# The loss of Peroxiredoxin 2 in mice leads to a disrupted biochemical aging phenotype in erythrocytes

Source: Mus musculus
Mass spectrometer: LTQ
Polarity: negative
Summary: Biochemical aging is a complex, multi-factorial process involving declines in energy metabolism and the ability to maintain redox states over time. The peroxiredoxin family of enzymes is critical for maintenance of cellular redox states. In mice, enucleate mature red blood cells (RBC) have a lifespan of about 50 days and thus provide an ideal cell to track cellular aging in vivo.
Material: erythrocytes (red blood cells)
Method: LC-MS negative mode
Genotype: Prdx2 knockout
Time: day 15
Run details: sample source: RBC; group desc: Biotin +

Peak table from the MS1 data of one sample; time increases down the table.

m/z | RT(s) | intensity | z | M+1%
400.9 | 383 | 4.6e3 | - | -
398.7 | 383 | 3.1e3 | - | -
483.0 | 383 | 2.6e3 | - | -
288.6 | 383 | 2.1e3 | - | -
260.1 | 383 | 2.0e3 | - | -
337.6 | 383 | 1.9e3 | - | -
416.7 | 383 | 1.5e3 | - | -
435.2 | 383 | 1.5e3 | - | -
362.6 | 383 | 1.4e3 | - | -
475.1 | 383 | 1.3e3 | - | -
360.6 | 383 | 1.2e3 | - | -
605.6 | 383 | 8.9e2 | - | -
324.9 | 384 | 2.2e3 | - | -
370.7 | 384 | 2.0e3 | - | -
498.6 | 384 | 1.5e3 | - | -
448.5 | 384 | 1.5e3 | - | -
643.7 | 384 | 1.4e3 | - | -
451.2 | 384 | 1.4e3 | - | -
497.7 | 384 | 1.3e3 | - | -
357.5 | 384 | 1.3e3 | - | -
248.2 | 384 | 2.6e3 | - | -
464.0 | 384 | 2.3e3 | - | -
420.4 | 384 | 2.1e3 | - | -
443.0 | 384 | 1.8e3 | - | -
485.6 | 384 | 1.8e3 | - | -
406.6 | 384 | 1.6e3 | - | -
371.3 | 384 | 1.6e3 | - | -
292.4 | 384 | 1.6e3 | - | -
376.1 | 384 | 1.5e3 | - | -
458.2 | 384 | 1.4e3 | - | -
352.9 | 384 | 1.3e3 | - | -
613.0 | 384 | 1.2e3 | - | -
572.6 | 384 | 1.1e3 | - | -
494.4 | 384 | 1.1e3 | - | -
824.9 | 384 | 9.8e2 | - | -
120.3 | 385 | 7.4e3 | - | -
484.1 | 385 | 2.6e3 | - | -
266.4 | 385 | 2.4e3 | - | -
235.1 | 385 | 2.2e3 | - | -
351.3 | 385 | 2.0e3 | - | -
388.6 | 385 | 1.6e3 | - | -
477.3 | 385 | 1.6e3 | - | -
369.3 | 385 | 1.5e3 | - | -
512.6 | 385 | 1.4e3 | - | -
361.9 | 385 | 1.3e3 | - | -
601.0 | 385 | 1.2e3 | - | -
412.9 | 385 | 1.2e3 | - | -
305.0 | 385 | 1.2e3 | - | -
579.1 | 385 | 1.0e3 | - | -
658.6 | 385 | 9.2e2 | - | -
195.1 | 385 | 6.0e3 | - | -
417.5 | 385 | 2.6e3 | - | -
348.4 | 385 | 2.0e3 | - | -
439.7 | 385 | 1.7e3 | - | -
322.5 | 385 | 1.6e3 | - | -
450.6 | 385 | 1.5e3 | - | -
366.4 | 385 | 1.4e3 | - | -
586.0 | 385 | 1.1e3 | - | -
385.8 | 385 | 1.1e3 | - | -
602.4 | 385 | 1.0e3 | - | -
555.1 | 385 | 1.0e3 | - | -
306.3 | 385 | 1.0e3 | - | -
206.5 | 385 | 4.6e3 | - | -
251.5 | 385 | 3.8e3 | - | -
345.0 | 385 | 2.2e3 | - | -
332.5 | 385 | 1.7e3 | - | -
456.9 | 385 | 1.3e3 | - | -
341.4 | 385 | 1.1e3 | - | -
453.0 | 385 | 1.1e3 | - | -
305.4 | 385 | 1.0e3 | - | -
454.5 | 385 | 9.9e2 | - | -
389.2 | 385 | 9.2e2 | - | -
280.5 | 386 | 2.3e3 | - | -
400.0 | 386 | 1.5e3 | - | -
433.0 | 386 | 1.4e3 | - | -
383.4 | 386 | 1.3e3 | - | -
474.6 | 386 | 8.9e2 | - | -
144.3 | 386 | 5.3e3 | - | -
258.4 | 386 | 2.1e3 | - | -
539.9 | 386 | 1.7e3 | - | -
472.9 | 386 | 1.6e3 | - | -
445.2 | 386 | 1.4e3 | - | -
444.2 | 386 | 1.4e3 | - | -
342.4 | 386 | 1.3e3 | - | -
424.6 | 386 | 1.1e3 | - | -
586.5 | 386 | 1.0e3 | 1 | 40
393.3 | 386 | 1.0e3 | - | -
436.3 | 386 | 1.0e3 | - | -
461.9 | 386 | 9.7e2 | - | -
372.9 | 387 | 2.8e3 | - | -
500.9 | 387 | 1.8e3 | - | -
373.8 | 387 | 1.6e3 | - | -
475.8 | 387 | 1.2e3 | - | -
512.2 | 387 | 1.2e3 | - | -
288.2 | 387 | 1.4e3 | - | -
377.3 | 387 | 1.4e3 | - | -
480.8 | 387 | 1.4e3 | - | -
425.5 | 387 | 1.1e3 | - | -
458.8 | 387 | 1.1e3 | - | -
307.2 | 387 | 1.1e3 | - | -
